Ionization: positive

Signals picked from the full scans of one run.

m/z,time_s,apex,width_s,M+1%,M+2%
540.194,818,9.3e1,11,-,-
311.257,819,1.2e3,19,-,-
965.541,819,3.5e2,14,55,19
540.199,819,9.7e1,10,-,-
290.614,819,8.3e1,17,-,-
271.100,819,7.1e1,20,-,-
465.265,819,5.7e2,18,-,-
447.254,819,4.1e2,18,28,-
483.277,819,2.5e2,16,-,-
270.100,819,1.4e2,19,-,-
1021.463,819,1.0e2,13,-,-
711.211,819,6.6e1,15,30,50
537.202,820,7.5e1,4,49,-
313.273,820,6.8e1,9,-,-
539.195,820,2.4e2,20,-,-
511.233,820,1.2e2,16,40,-
302.982,821,1.3e2,19,-,-
505.258,821,2.0e2,19,-,-
1021.454,823,7.6e1,5,-,-
336.333,823,6.8e1,6,-,-
336.328,825,7.3e1,5,-,-
483.280,827,1.4e2,3,-,-
352.325,848,6.9e1,5,-,-
279.233,849,8.4e2,6,-,-
335.155,849,3.6e2,6,20,44
280.240,849,2.4e2,6,-,-
333.153,849,7.6e1,6,-,-
549.424,854,8.0e1,7,-,-
733.461,854,7.8e1,9,-,-
531.410,854,1.6e2,8,38,-
711.471,854,1.2e2,7,40,-
733.450,854,7.2e1,4,-,-
599.411,856,7.1e1,4,-,-
633.419,857,8.8e1,5,53,-
617.420,858,7.5e1,5,41,-
617.427,858,8.1e1,4,38,-
139.991,859,7.8e1,48,-,-
143.961,868,6.8e1,4,-,-
243.890,869,6.4e1,13,-,-
637.311,880,4.5e2,4,38,9
654.336,880,9.3e1,3,-,-
541.192,881,7.0e1,5,-,-
465.266,884,5.0e2,27,-,-
447.255,885,4.4e2,27,27,-
270.103,885,1.0e2,3,-,-
311.264,887,1.5e2,23,-,-
243.888,887,6.4e1,10,19,-
466.271,889,1.3e2,29,-,-
282.284,892,2.8e2,6,-,-
539.198,892,1.7e2,32,-,-
507.271,896,7.0e1,2,-,-
143.966,897,7.7e1,4,-,-
505.259,898,1.7e2,31,-,-
337.171,900,2.3e2,4,-,-
338.179,900,6.5e1,5,-,-
541.201,901,1.4e2,5,-,-
243.891,902,8.4e1,18,-,-
143.962,904,9.7e1,11,-,-
308.302,906,1.3e2,4,23,-
184.990,906,1.0e2,25,-,-
467.280,906,9.0e1,12,-,-
143.964,907,1.1e2,42,-,-
113.017,908,8.9e1,51,-,-
541.209,909,1.7e2,16,-,-
543.213,909,7.1e1,9,39,-
302.982,909,6.7e1,6,-,-
111.017,909,7.8e2,63,-,-
313.278,909,3.8e2,41,-,-
140.997,910,8.0e1,23,-,-
100.509,912,2.5e2,47,-,-
314.281,912,9.4e1,8,-,-
485.294,912,1.0e2,23,-,-
100.013,912,6.9e1,45,-,-
541.206,913,1.6e2,3,-,-
591.264,913,1.3e2,5,-,-
539.199,913,6.4e1,9,-,-
112.016,914,4.1e2,55,-,-
139.991,914,1.6e2,53,-,-
141.984,915,8.7e1,7,-,-
589.249,915,1.0e2,5,38,-
508.273,915,8.3e1,6,-,-
182.967,915,7.4e1,37,-,-
112.519,916,9.9e1,49,-,-
467.284,916,9.1e1,23,-,-
371.103,918,6.7e1,4,-,-
593.278,918,1.5e3,4,40,10
592.276,919,2.1e2,5,-,-
541.213,919,1.3e2,13,-,-
111.522,920,1.5e2,49,-,-
507.275,920,3.5e2,47,-,-
184.991,921,8.9e1,4,18,-
485.293,921,8.4e1,10,-,-
508.276,923,8.9e1,21,-,-
184.988,924,1.0e2,16,-,-
141.986,924,9.4e1,8,-,-
243.890,924,8.4e1,9,-,-
334.313,925,1.1e2,4,-,-
140.997,926,7.2e1,15,-,-
243.889,928,8.1e1,11,-,-
334.319,931,6.4e1,5,-,-
508.283,931,8.5e1,9,-,-
184.990,936,9.5e1,24,-,-
508.273,938,6.5e1,4,-,-
384.356,940,6.9e1,5,-,-
406.336,940,8.5e1,10,36,-
338.347,941,1.7e2,12,-,-
139.993,944,1.0e2,5,-,-
566.562,945,6.5e1,7,-,-
395.226,947,2.6e2,5,22,45
552.554,947,6.5e1,22,-,-
144.986,948,6.5e1,36,-,-
578.570,949,7.5e1,13,-,-
143.963,952,7.0e1,12,-,-
313.275,952,9.4e1,5,-,-
580.585,955,7.2e1,16,-,-
618.596,955,6.8e1,5,-,-
285.302,957,2.1e2,5,-,-
592.584,957,7.7e1,16,-,-
284.295,957,7.3e2,4,-,-
606.600,958,6.9e1,5,54,-
250.184,960,6.6e1,4,-,-
144.986,960,7.7e1,13,-,-
310.293,961,2.1e3,3,-,-
311.313,961,1.2e3,5,-,-
367.291,961,2.3e2,5,-,-
293.290,961,2.1e2,5,25,-
310.827,961,6.9e1,3,-,-
619.616,962,1.2e2,3,-,-
620.617,962,9.7e1,13,-,-
592.583,965,6.5e1,11,-,-
566.572,970,7.2e1,21,-,-
319.304,970,3.4e2,4,23,-
336.325,971,1.2e3,4,-,-
337.333,971,4.1e2,4,-,-
320.312,971,1.0e2,4,-,-
290.216,971,6.7e1,3,-,-
594.601,972,7.0e1,30,-,-
566.565,973,6.4e1,7,50,-
606.604,974,6.5e1,14,-,-
633.164,976,1.1e2,3,-,-
610.194,987,1.2e2,6,59,-
580.588,987,6.8e1,6,-,-
144.986,989,8.4e1,32,-,-
324.334,991,1.6e2,6,-,-
101.072,996,1.4e2,65,-,-
413.271,1000,8.1e2,4,27,-
391.289,1000,5.7e2,4,27,-
149.026,1000,1.3e2,4,-,-
804.556,1000,7.0e1,4,-,-
393.304,1001,2.4e2,3,-,-
536.170,1008,8.7e1,6,-,-
391.288,1011,6.5e1,7,-,-
321.317,1019,6.2e2,4,-,-
340.171,1019,1.9e2,4,-,-
339.795,1019,1.8e2,4,-,-
322.325,1019,1.8e2,2,-,-
340.270,1019,1.6e2,3,-,-
303.307,1019,8.1e1,6,-,-
675.679,1020,3.6e3,4,48,13
338.773,1020,1.6e3,3,-,-
338.871,1020,1.4e3,3,-,-
340.033,1020,6.9e2,4,-,-
406.331,1020,4.7e2,4,27,-
340.785,1020,4.0e2,3,-,-
339.657,1020,3.6e2,3,-,-
228.198,1020,2.5e2,5,18,-
266.176,1020,2.3e2,4,18,-
341.302,1020,1.7e2,3,-,-
339.517,1020,1.7e2,3,-,-
340.927,1020,1.6e2,3,-,-
374.307,1020,9.0e1,5,-,-
360.329,1020,8.9e1,4,26,-
697.668,1020,8.2e1,4,55,-
313.337,1020,7.6e1,3,-,-
312.330,1021,3.6e2,4,-,-
376.323,1021,6.5e1,4,-,-
250.182,1021,2.9e2,6,23,-
636.646,1024,6.6e1,6,-,-
594.608,1024,6.6e1,5,-,-
622.629,1025,6.8e1,9,-,-
592.585,1027,6.8e1,22,-,-
708.519,1027,1.3e2,7,51,-
685.447,1027,1.1e2,5,59,-
694.509,1027,9.3e1,2,-,-
750.529,1028,2.4e2,6,58,21
663.468,1028,9.8e1,7,-,-
764.540,1028,1.6e2,5,41,-
580.574,1028,7.6e1,5,-,-
742.505,1028,7.0e1,4,-,-
566.563,1029,7.0e1,16,-,-
580.586,1032,7.1e1,10,-,-
606.590,1033,6.9e1,4,-,-
610.618,1033,6.6e1,5,-,-
578.570,1034,6.6e1,11,57,-
144.985,1034,8.8e1,38,-,-
608.616,1034,7.2e1,4,-,-
606.603,1036,7.5e1,18,-,-
634.623,1038,6.4e1,17,-,-
566.567,1040,6.8e1,11,-,-
620.614,1040,7.5e1,46,-,-
